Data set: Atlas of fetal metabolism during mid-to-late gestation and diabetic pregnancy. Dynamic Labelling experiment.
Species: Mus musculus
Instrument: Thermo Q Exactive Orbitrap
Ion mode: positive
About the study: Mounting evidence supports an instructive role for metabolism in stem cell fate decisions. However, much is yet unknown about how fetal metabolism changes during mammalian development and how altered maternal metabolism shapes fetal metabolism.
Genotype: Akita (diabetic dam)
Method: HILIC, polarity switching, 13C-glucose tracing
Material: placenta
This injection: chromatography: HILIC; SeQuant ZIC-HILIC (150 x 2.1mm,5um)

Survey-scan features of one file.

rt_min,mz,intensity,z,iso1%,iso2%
14.03,296.0503,8.1e3,-,-,-
14.03,212.0765,4.9e3,-,-,-
14.03,148.1157,4.7e3,-,-,-
14.03,110.0965,3.2e3,-,-,-
14.03,138.0909,2.5e3,-,-,-
14.03,98.0714,2.5e3,-,-,-
14.03,121.0186,2.3e3,-,-,-
14.09,90.0916,2.9e4,-,-,-
14.09,256.0579,3.6e3,-,-,-
14.14,294.2049,3.4e3,-,-,-
14.14,709.9295,2.8e3,-,-,-
14.14,537.1633,2.5e3,-,-,-
14.14,139.0862,2.2e3,-,-,-
14.20,382.8750,8.3e3,-,-,-
14.20,399.1427,3.7e3,-,-,-
14.20,112.1176,2.8e3,-,-,-
14.20,166.0857,2.6e3,-,-,-
14.25,212.1112,6.5e3,-,-,-
14.25,134.1172,5.7e3,-,-,-
14.25,271.2254,2.8e3,-,-,-
14.31,156.0763,1.3e4,-,-,-
14.31,123.5941,6.4e3,-,-,-
14.31,115.0501,2.9e3,-,-,-
14.31,183.1375,2.3e3,-,-,-
14.36,244.9317,1.3e4,-,-,-
14.36,202.0678,7.5e3,-,-,-
14.36,162.0756,4.5e3,-,-,-
14.36,212.1272,4.1e3,-,-,-
14.36,140.1066,3.1e3,-,-,-
14.36,369.0214,2.9e3,-,-,-
14.36,105.0699,2.8e3,-,-,-
14.42,404.1732,1.5e4,1,29,-
14.42,268.1618,5.2e3,-,-,-
14.42,126.0546,4.1e3,-,-,-
14.42,229.1534,3.1e3,-,-,-
14.42,186.1848,3.0e3,-,-,-
14.48,122.0711,5.5e3,-,-,-
14.48,247.1775,5.2e3,-,-,-
14.48,133.1243,4.0e3,-,-,-
14.48,197.1165,3.6e3,-,-,-
